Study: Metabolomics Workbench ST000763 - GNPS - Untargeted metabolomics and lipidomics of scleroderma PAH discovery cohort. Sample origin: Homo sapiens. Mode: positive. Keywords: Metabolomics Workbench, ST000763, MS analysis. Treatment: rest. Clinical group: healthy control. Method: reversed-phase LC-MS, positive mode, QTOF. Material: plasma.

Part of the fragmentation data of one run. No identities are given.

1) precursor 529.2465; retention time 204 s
ms2 <- data.frame(mz = c(529.2461, 113.0979, 417.1562, 361.1037, 335.1738, 95.0930),
  intensity = c(100, 27, 9, 9, 7, 3))

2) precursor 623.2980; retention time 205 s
ms2 <- data.frame(mz = c(623.3001, 59.0627, 563.2277, 481.2120, 100.1113, 563.2729, 303.9734),
  intensity = c(100, 12, 6, 4, 2, 1, 1))

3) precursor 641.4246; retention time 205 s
ms2 <- data.frame(mz = c(219.1730, 641.4304, 361.2303, 581.3400, 624.3845, 583.4211, 59.0635, 111.0915, 624.4691),
  intensity = c(100, 60, 34, 10, 7, 6, 6, 3, 2))

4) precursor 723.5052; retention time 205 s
ms2 <- data.frame(mz = c(723.5024, 100.1124, 663.4422, 624.3298, 599.2912, 624.4056, 706.4869, 663.5035, 625.4871, 687.4617, 608.4930, 184.0688, 539.2605, 59.0620, 663.2718, 280.2382, 663.2108, 597.3649),
  intensity = c(100, 16, 7, 5, 4, 3, 3, 3, 2, 2, 2, 1, 1, 1, 1, 1, 1, 1))

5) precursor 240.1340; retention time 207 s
ms2 <- data.frame(mz = c(240.1331, 127.0881, 85.0413, 149.0261, 84.0858, 223.0982, 180.9755, 157.9749, 198.0963),
  intensity = c(100, 30, 22, 15, 13, 11, 8, 5, 4))

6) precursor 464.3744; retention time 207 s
ms2 <- data.frame(mz = c(74.0986, 429.0890, 446.3796, 429.1033, 343.0163, 447.1060, 341.0265, 429.3789, 429.0647, 377.2709, 147.0690, 341.0063, 100.1126),
  intensity = c(100, 46, 41, 40, 31, 29, 26, 23, 17, 11, 10, 5, 3))

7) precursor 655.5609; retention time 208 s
ms2 <- data.frame(mz = c(655.5606, 638.3060, 582.2456, 59.0644, 638.3530, 595.4105, 595.3880, 526.1971, 581.2271),
  intensity = c(100, 47, 12, 11, 7, 6, 4, 3, 3))

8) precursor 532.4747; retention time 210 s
ms2 <- data.frame(mz = c(119.0872, 532.4735, 100.1146, 120.0889, 398.2036, 133.0649, 473.2567, 515.3642, 308.1290, 515.3300, 413.2890, 371.2837, 497.3918, 307.1107, 263.1227, 412.1766, 515.4054, 343.2448),
  intensity = c(100, 68, 39, 37, 24, 24, 19, 18, 17, 17, 16, 16, 16, 13, 13, 13, 12, 10))

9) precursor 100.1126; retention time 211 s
ms2 <- data.frame(mz = c(55.0581, 83.0879, 100.1149, 53.0428),
  intensity = c(100, 66, 56, 4))

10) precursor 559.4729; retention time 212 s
ms2 <- data.frame(mz = c(559.4737, 541.4756, 476.0316, 357.1888, 229.1927, 478.0245, 135.1142),
  intensity = c(100, 12, 3, 3, 2, 2, 1))

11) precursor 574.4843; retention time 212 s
ms2 <- data.frame(mz = c(557.4559, 279.2367, 539.4404, 277.2136, 487.3830, 100.1135, 473.3490, 345.2821, 521.4288, 373.2979, 319.2662, 149.1357, 296.2276, 209.1472, 408.2058, 163.1446),
  intensity = c(100, 19, 17, 16, 12, 10, 5, 5, 5, 4, 4, 3, 3, 2, 2, 2))

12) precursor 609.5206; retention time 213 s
ms2 <- data.frame(mz = c(609.5273, 574.4839, 489.2452, 592.4771, 165.0895, 59.0637, 592.5054, 592.3652, 88.1110, 179.1134, 413.2516, 100.1137, 219.1734, 574.4056, 549.3091, 122.1033, 101.1165, 280.2216),
  intensity = c(100, 50, 32, 29, 26, 25, 16, 13, 12, 10, 9, 7, 6, 5, 5, 5, 4, 4))

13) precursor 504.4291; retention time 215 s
ms2 <- data.frame(mz = c(428.3639, 504.4326, 446.3734, 324.2304, 165.0856, 444.3003, 88.0771, 391.2935, 337.2010, 114.0932, 164.0811, 59.0642, 157.0979, 323.2251, 133.0637),
  intensity = c(100, 44, 43, 13, 13, 11, 5, 5, 5, 4, 4, 4, 3, 3, 3))

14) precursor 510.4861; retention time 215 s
ms2 <- data.frame(mz = c(184.0712, 100.1142, 492.3513, 469.2657, 365.2171, 451.3401, 409.2458, 88.0755, 83.0838),
  intensity = c(100, 96, 74, 62, 33, 12, 12, 11, 5))

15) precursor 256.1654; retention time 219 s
ms2 <- data.frame(mz = c(239.1466, 163.0743, 256.1665, 154.9788, 127.0867, 105.0326, 113.9494, 239.1262, 197.0907, 214.1588, 85.0426, 89.0625, 84.0860, 173.0986, 170.0813, 59.0505, 198.1530, 177.1093),
  intensity = c(100, 82, 74, 64, 49, 37, 35, 24, 22, 22, 20, 17, 15, 12, 12, 11, 10, 9))

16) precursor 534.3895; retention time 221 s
ms2 <- data.frame(mz = c(534.3931, 439.1246, 88.1125, 368.9985, 88.0770, 100.1149, 397.0524, 306.1206, 119.0909),
  intensity = c(100, 34, 33, 25, 22, 12, 8, 7, 1))

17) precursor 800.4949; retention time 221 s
ms2 <- data.frame(mz = c(800.5004, 59.0613, 740.3672, 100.1183, 100.1086, 149.0237, 392.2997),
  intensity = c(100, 6, 3, 2, 1, 1, 1))

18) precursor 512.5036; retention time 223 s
ms2 <- data.frame(mz = c(495.3681, 421.3664, 327.2042, 467.3752, 379.3546, 177.0906, 477.3601, 449.3565, 100.1138, 363.3226, 431.3531, 133.0886, 435.3469, 323.3306, 399.3312, 512.5012, 177.1111, 89.0600),
  intensity = c(100, 81, 63, 42, 42, 40, 39, 33, 19, 16, 16, 15, 12, 11, 11, 9, 9, 8))

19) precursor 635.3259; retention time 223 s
ms2 <- data.frame(mz = c(635.3247, 579.2686, 523.1971, 467.1296, 219.1729, 361.0955, 335.1739, 59.0647, 163.1123, 215.1406, 411.0670, 241.1894, 271.2057, 353.1943, 223.0560, 337.2052, 573.1772, 523.2211),
  intensity = c(100, 22, 10, 8, 5, 3, 2, 2, 2, 2, 2, 2, 2, 1, 1, 1, 1, 1))

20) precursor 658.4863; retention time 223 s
ms2 <- data.frame(mz = c(658.4851, 177.0905, 598.4309, 100.1123, 641.4021, 559.3011, 133.0635, 473.2637, 567.3447, 391.2869, 641.3914, 318.1823, 623.4303, 559.3250, 133.0859, 83.0883),
  intensity = c(100, 25, 13, 8, 2, 2, 2, 2, 2, 1, 1, 1, 1, 1, 1, 1))

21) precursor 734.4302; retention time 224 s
ms2 <- data.frame(mz = c(734.4296, 635.3256, 616.1743, 674.2221, 100.1128, 579.2576, 184.0719, 219.1681, 523.2171, 579.2422, 579.2808, 523.1927, 391.2980),
  intensity = c(100, 18, 16, 6, 4, 2, 1, 1, 1, 1, 1, 1, 1))

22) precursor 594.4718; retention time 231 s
ms2 <- data.frame(mz = c(594.4739, 559.4709, 279.2326, 577.4888, 100.1134, 477.3961, 523.4584, 534.3582, 137.1299, 541.4656, 297.2441, 577.2484, 577.2897, 541.4488, 495.3939, 487.0656, 457.0142, 295.2244),
  intensity = c(100, 73, 70, 29, 16, 12, 11, 10, 7, 7, 6, 6, 4, 4, 3, 3, 3, 3))

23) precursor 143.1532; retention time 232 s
ms2 <- data.frame(mz = c(143.1547, 101.1090, 59.0629, 84.0824, 102.0934, 125.1101, 83.0025, 60.0475, 102.1326),
  intensity = c(100, 17, 16, 7, 4, 2, 1, 1, 1))

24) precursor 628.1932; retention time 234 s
ms2 <- data.frame(mz = c(371.0997, 355.0710, 628.1921, 445.1183, 223.0625, 266.9977, 341.0210, 281.0511, 429.0897, 207.0333, 611.1682, 593.1589, 297.0845, 149.0500, 73.0493, 389.1103),
  intensity = c(100, 86, 64, 35, 27, 22, 19, 19, 13, 7, 7, 7, 6, 4, 4, 4))

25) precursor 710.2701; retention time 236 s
ms2 <- data.frame(mz = c(710.2687, 650.1352, 100.1131, 625.3992, 621.4031, 524.9965, 647.4444, 537.0187, 666.4084, 666.4378, 537.0384, 625.4390, 197.0787, 59.0659, 611.2998, 83.0872),
  intensity = c(100, 29, 24, 15, 15, 9, 6, 5, 4, 3, 3, 3, 2, 2, 2, 1))

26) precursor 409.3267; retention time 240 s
ms2 <- data.frame(mz = c(149.0232, 392.2855, 409.3255, 150.0264, 167.0336, 280.1659, 279.1618, 168.0352, 310.1768, 57.0721, 262.1548, 391.2919, 261.1461, 113.1332, 100.1084),
  intensity = c(100, 81, 68, 47, 13, 13, 13, 7, 5, 4, 3, 3, 3, 3, 3))

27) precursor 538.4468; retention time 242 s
ms2 <- data.frame(mz = c(100.1139, 419.3415, 59.0635, 521.0907, 520.3854, 478.3087, 475.3222, 413.2546, 479.3625, 401.0360, 223.0652, 371.2508, 88.1132, 281.0586, 83.0872, 130.1255, 439.3801, 184.0717),
  intensity = c(100, 46, 41, 20, 20, 20, 20, 18, 15, 13, 13, 13, 13, 12, 11, 10, 9, 9))

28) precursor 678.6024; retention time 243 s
ms2 <- data.frame(mz = c(678.6009, 100.1129, 618.4523, 561.4764, 579.4918, 619.4244, 618.1833, 83.0877, 184.0765, 616.3931, 281.2408, 561.5009, 559.1496, 263.2349, 291.2349),
  intensity = c(100, 22, 12, 4, 4, 4, 3, 2, 2, 1, 1, 1, 1, 1, 1))

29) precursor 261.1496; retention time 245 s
ms2 <- data.frame(mz = c(98.9774, 159.0332, 99.9806, 140.0022, 201.0657, 141.0070, 227.1933, 261.1505, 249.0259, 220.0538, 160.0367, 159.0000, 160.0017, 222.9136, 219.1074, 201.0181, 201.0742, 59.0610),
  intensity = c(100, 42, 36, 34, 21, 21, 19, 16, 16, 15, 13, 13, 12, 11, 11, 11, 11, 8))

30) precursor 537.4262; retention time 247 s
ms2 <- data.frame(mz = c(537.4252, 59.0635, 433.2953, 337.2087, 477.3352, 477.3121, 335.1722, 129.0658),
  intensity = c(100, 21, 10, 6, 3, 2, 1, 1))

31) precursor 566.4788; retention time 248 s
ms2 <- data.frame(mz = c(369.3519, 479.3734, 88.1135, 419.3507, 461.3582, 161.1301, 88.0764, 293.2137, 100.1120, 307.2283, 265.1816, 251.1660, 391.3177, 531.4354, 548.3903, 175.1441, 215.1792, 165.0944),
  intensity = c(100, 79, 40, 19, 10, 5, 5, 5, 4, 4, 4, 4, 4, 4, 3, 3, 3, 3))

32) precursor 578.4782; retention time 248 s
ms2 <- data.frame(mz = c(479.3703, 578.4764, 561.4865, 419.3515, 543.4778, 461.3608, 100.1126, 391.3206, 525.4562, 321.2420, 293.2060, 279.1946, 265.1831, 153.0530, 460.2994, 307.2278, 335.2576, 281.2352),
  intensity = c(100, 90, 59, 20, 13, 12, 7, 4, 4, 4, 4, 4, 3, 3, 2, 2, 2, 2))

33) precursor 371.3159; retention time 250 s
ms2 <- data.frame(mz = c(371.3199, 129.0532, 59.0631, 241.1737, 100.1118, 354.3485, 111.0426, 101.0614, 88.1162, 259.1920, 326.3374, 284.1585, 241.1874, 147.0633, 147.0727, 270.1501, 267.0172, 236.2006),
  intensity = c(100, 59, 42, 21, 20, 20, 20, 18, 18, 16, 13, 12, 7, 7, 6, 6, 6, 5))

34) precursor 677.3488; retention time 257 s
ms2 <- data.frame(mz = c(617.1791, 677.3458, 616.1751, 617.4467, 617.4253, 558.1594, 59.0647),
  intensity = c(100, 12, 11, 5, 4, 3, 2))

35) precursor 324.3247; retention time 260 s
ms2 <- data.frame(mz = c(324.3261, 279.0946, 223.1075, 282.1824, 237.1316, 241.1639, 223.1436, 100.1104, 201.0494, 127.0872, 181.0584, 59.0653, 282.1424, 86.0986, 241.1267, 307.1722, 180.0432, 154.0850),
  intensity = c(100, 10, 10, 7, 3, 3, 2, 2, 2, 2, 2, 2, 1, 1, 1, 1, 1, 1))

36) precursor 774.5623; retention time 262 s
ms2 <- data.frame(mz = c(774.5574, 756.5504, 184.0739),
  intensity = c(100, 77, 21))

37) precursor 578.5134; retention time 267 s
ms2 <- data.frame(mz = c(561.4848, 578.5090, 543.4711, 525.4618, 279.2323, 419.3533, 449.3626),
  intensity = c(100, 54, 20, 8, 5, 3, 2))

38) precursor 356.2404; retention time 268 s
ms2 <- data.frame(mz = c(339.3436, 356.2412, 322.3197, 227.1210, 338.3397, 339.2061, 162.9450, 304.3164, 262.2556, 234.2338, 239.1444, 100.1123, 88.1139, 347.2386),
  intensity = c(100, 21, 18, 10, 10, 6, 5, 5, 4, 4, 3, 3, 3, 2))

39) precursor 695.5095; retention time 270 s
ms2 <- data.frame(mz = c(695.5046, 636.4348, 512.4410, 580.5386, 636.4941, 74.0987, 635.4350, 635.2413, 146.9843),
  intensity = c(100, 23, 16, 10, 1, 1, 1, 1, 1))

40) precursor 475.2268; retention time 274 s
ms2 <- data.frame(mz = c(419.1644, 475.2278, 418.1609, 362.0948, 417.1574, 147.0218, 363.0981, 335.1796, 361.1037, 149.0250, 148.0206, 165.0282, 307.0461, 147.1202, 306.0337),
  intensity = c(100, 66, 33, 8, 8, 7, 7, 5, 3, 3, 3, 3, 2, 2, 2))

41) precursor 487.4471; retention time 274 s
ms2 <- data.frame(mz = c(427.2613, 59.0648, 404.2294, 349.2461, 97.0754, 469.3707, 101.1172),
  intensity = c(100, 36, 28, 26, 24, 22, 14))

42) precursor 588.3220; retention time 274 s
ms2 <- data.frame(mz = c(588.3208, 433.1568, 100.1136, 377.0847, 83.0914, 433.1356),
  intensity = c(100, 34, 15, 9, 5, 2))

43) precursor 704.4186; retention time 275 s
ms2 <- data.frame(mz = c(644.2942, 605.3104, 704.4133, 643.2971, 643.2715, 642.2209, 399.1490, 617.1785, 621.3094, 646.3211),
  intensity = c(100, 45, 32, 7, 6, 6, 5, 4, 3, 3))

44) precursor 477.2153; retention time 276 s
ms2 <- data.frame(mz = c(417.1598, 335.1787, 361.0958, 279.1149, 271.2054, 223.0523, 215.1404, 305.0322, 159.0803, 287.0240, 213.1624, 228.9992, 243.1699, 57.0736, 241.0617, 147.1191),
  intensity = c(100, 50, 30, 22, 21, 18, 11, 9, 5, 5, 3, 3, 3, 3, 2, 2))

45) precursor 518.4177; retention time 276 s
ms2 <- data.frame(mz = c(518.4201, 100.1136, 417.1601, 417.2563, 473.3117, 361.1857, 55.0587, 83.0863, 102.0941),
  intensity = c(100, 47, 16, 14, 8, 6, 5, 4, 3))

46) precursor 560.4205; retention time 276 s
ms2 <- data.frame(mz = c(560.4140, 88.1137, 473.3219, 361.1845, 361.1980, 88.0826),
  intensity = c(100, 70, 31, 11, 5, 5))

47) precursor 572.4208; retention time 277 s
ms2 <- data.frame(mz = c(572.4269, 473.3065, 100.1152, 361.1838, 473.3326, 417.1464, 83.0977),
  intensity = c(100, 17, 16, 8, 7, 5, 2))

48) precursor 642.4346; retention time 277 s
ms2 <- data.frame(mz = c(625.3201, 569.2600, 513.2001, 512.1972, 624.3154, 568.2622, 511.1913, 642.4368, 625.4121, 505.3417, 456.1361, 457.1397, 385.2952),
  intensity = c(100, 12, 9, 7, 6, 4, 4, 3, 3, 3, 2, 2, 2))

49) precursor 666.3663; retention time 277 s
ms2 <- data.frame(mz = c(621.3102, 666.3684, 509.1848, 565.2499, 453.1245, 433.1531, 335.1773),
  intensity = c(100, 88, 11, 9, 3, 2, 2))

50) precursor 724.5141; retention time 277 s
ms2 <- data.frame(mz = c(623.3155, 683.2294, 102.1295, 622.3129, 184.0733, 621.3089, 103.1313, 100.1137, 567.2514, 667.2004, 566.2544, 101.1150, 103.0891, 511.1882, 722.1703, 509.1810, 510.1836),
  intensity = c(100, 71, 32, 31, 27, 16, 10, 5, 5, 5, 4, 4, 4, 4, 3, 3, 3))

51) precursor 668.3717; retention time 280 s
ms2 <- data.frame(mz = c(668.3724, 623.3140, 627.3174, 622.3133, 511.1907, 567.2487, 510.1891, 566.2526),
  intensity = c(100, 79, 16, 10, 5, 5, 3, 2))

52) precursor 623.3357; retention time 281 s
ms2 <- data.frame(mz = c(511.1915, 567.2533, 510.1879, 455.1289, 454.1245, 566.2487, 223.0525, 280.1181, 224.0553, 336.1813, 279.1141, 337.1842, 272.2097, 509.1834, 281.1214, 335.1764, 271.2063, 273.2113),
  intensity = c(100, 78, 49, 23, 21, 21, 14, 13, 12, 11, 10, 10, 9, 8, 7, 7, 6, 6))

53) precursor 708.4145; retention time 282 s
ms2 <- data.frame(mz = c(88.1135, 621.3078, 88.0768, 509.1853, 565.2455, 706.1351),
  intensity = c(100, 68, 14, 9, 7, 6))

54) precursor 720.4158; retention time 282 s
ms2 <- data.frame(mz = c(720.4099, 621.3079, 100.1135, 83.0875, 718.1066, 509.1821, 565.2441, 55.0580, 184.0735, 433.1527),
  intensity = c(100, 29, 22, 3, 2, 2, 2, 1, 1, 1))

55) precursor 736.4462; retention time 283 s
ms2 <- data.frame(mz = c(736.4410, 116.1443, 621.3108, 116.1074, 623.3209, 621.2775, 623.3025, 676.4253, 622.3124, 115.0890, 734.1110, 115.1210, 74.1012, 676.3988, 335.1758),
  intensity = c(100, 82, 17, 15, 8, 8, 8, 8, 5, 5, 3, 3, 2, 2, 2))

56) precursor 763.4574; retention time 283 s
ms2 <- data.frame(mz = c(143.1539, 703.2954, 143.1177, 643.2889, 616.1818),
  intensity = c(100, 19, 17, 5, 3))

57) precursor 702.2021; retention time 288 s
ms2 <- data.frame(mz = c(355.0703, 184.0736, 371.1000, 445.1214, 429.0875, 341.0187, 281.0520, 266.9998, 223.0653, 297.0828, 644.2990, 207.0317, 643.2878, 667.1786, 315.0949),
  intensity = c(100, 79, 77, 69, 64, 51, 27, 21, 21, 16, 14, 10, 9, 7, 4))

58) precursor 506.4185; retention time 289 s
ms2 <- data.frame(mz = c(88.1133, 88.0773, 100.1137, 377.0899, 377.1008, 453.2069, 471.2099, 116.1090, 407.2362),
  intensity = c(100, 52, 5, 4, 4, 3, 2, 2, 2))

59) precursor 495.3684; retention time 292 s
ms2 <- data.frame(mz = c(419.3504, 495.3661, 413.2668, 153.0544, 125.0598, 408.2511, 307.2173, 157.0510, 169.0483),
  intensity = c(100, 67, 22, 19, 6, 3, 3, 2, 2))

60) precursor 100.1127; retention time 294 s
ms2 <- data.frame(mz = c(55.0582, 83.0880, 100.1152, 53.0420),
  intensity = c(100, 75, 61, 4))

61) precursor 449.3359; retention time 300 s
ms2 <- data.frame(mz = c(449.3357, 59.0623, 350.3387, 366.1691, 416.3698, 308.1861, 196.1435, 127.0884),
  intensity = c(100, 71, 12, 5, 4, 3, 3, 2))

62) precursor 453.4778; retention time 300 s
ms2 <- data.frame(mz = c(453.4758, 100.1118, 354.3722, 240.1531, 354.3572, 354.3843, 354.1979, 102.1258, 88.1141, 393.2062, 366.3730, 59.0639, 436.3387, 393.1880, 393.3308, 101.1133, 133.0861, 210.1844),
  intensity = c(100, 87, 67, 38, 26, 23, 23, 21, 18, 18, 17, 14, 13, 12, 12, 12, 10, 9))

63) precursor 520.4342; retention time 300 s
ms2 <- data.frame(mz = c(88.1149, 520.4283, 88.0776, 502.3387, 100.1131, 129.1022, 421.2555, 184.0718, 503.3176, 503.3002, 503.4664),
  intensity = c(100, 83, 47, 36, 21, 15, 10, 8, 8, 3, 3))

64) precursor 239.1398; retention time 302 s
ms2 <- data.frame(mz = c(239.1409, 197.0918, 163.0756, 138.0506, 154.0898, 155.0492, 170.0746, 127.0508, 138.0266, 197.1413, 110.0288, 170.0840, 169.0927, 155.0414, 59.0549, 128.0314, 84.0832, 180.9734),
  intensity = c(100, 39, 29, 23, 15, 14, 12, 12, 7, 6, 5, 4, 4, 4, 3, 3, 3, 2))

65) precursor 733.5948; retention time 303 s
ms2 <- data.frame(mz = c(675.5437, 184.0739, 733.5959),
  intensity = c(100, 28, 16))

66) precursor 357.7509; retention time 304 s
ms2 <- data.frame(mz = c(357.7505, 348.7438, 162.9459, 118.9223, 348.2479, 222.0185, 86.0980, 341.0900, 341.1064, 264.2680, 236.2422, 184.0720, 104.1073),
  intensity = c(100, 50, 46, 15, 14, 14, 13, 12, 5, 2, 2, 2, 1))

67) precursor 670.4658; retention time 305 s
ms2 <- data.frame(mz = c(653.4518, 519.3619, 385.2920, 501.3708, 119.0878, 239.2338, 653.3930, 100.1141, 135.0789, 239.2448),
  intensity = c(100, 76, 41, 36, 23, 12, 10, 6, 4, 3))

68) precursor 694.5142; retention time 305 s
ms2 <- data.frame(mz = c(694.5158, 579.5344, 474.4662, 492.4726, 664.9812, 346.0214, 654.4163, 448.7752, 74.1008, 665.4749, 280.2656, 461.2435, 407.2585, 631.4514, 493.4713, 474.4973),
  intensity = c(100, 16, 9, 9, 9, 2, 2, 2, 1, 1, 1, 1, 1, 1, 1, 1))

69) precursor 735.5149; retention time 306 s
ms2 <- data.frame(mz = c(677.5477, 735.5213, 184.0733, 676.5435, 697.5162, 616.1847, 185.0750, 697.5488, 617.1914, 514.4550, 617.1719, 186.0778, 638.4418, 705.4948, 675.4031, 676.4635, 705.5211, 610.2651),
  intensity = c(100, 55, 25, 21, 20, 11, 10, 10, 9, 8, 6, 6, 6, 6, 5, 4, 4, 4))

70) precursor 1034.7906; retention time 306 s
ms2 <- data.frame(mz = c(697.5243, 1034.7896, 638.4529, 514.4620, 698.5287),
  intensity = c(100, 63, 13, 5, 3))

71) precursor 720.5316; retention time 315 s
ms2 <- data.frame(mz = c(621.3453, 720.5300, 100.1123, 500.4826, 690.9965, 415.1786, 518.4937),
  intensity = c(100, 32, 5, 3, 2, 2, 2))

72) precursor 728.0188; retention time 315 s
ms2 <- data.frame(mz = c(728.0175, 518.4953, 664.4678, 184.0712, 500.4939, 469.2752, 651.3834, 667.4827, 540.4724, 723.5370, 723.5563, 698.4811, 540.4507, 280.2702, 541.4782, 184.0816, 719.0153, 719.0380),
  intensity = c(100, 17, 11, 11, 7, 6, 6, 5, 4, 4, 4, 4, 3, 2, 2, 2, 1, 1))

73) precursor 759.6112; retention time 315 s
ms2 <- data.frame(mz = c(701.5572, 184.0732, 759.6051),
  intensity = c(100, 26, 19))

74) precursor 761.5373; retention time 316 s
ms2 <- data.frame(mz = c(703.5632, 761.5292, 184.0731, 702.5605, 723.5396, 731.5212, 219.1729, 664.4634, 185.0763, 744.4601, 701.9900, 701.3036, 632.3193, 688.3900),
  intensity = c(100, 33, 21, 13, 10, 8, 7, 5, 5, 3, 3, 2, 2, 2))
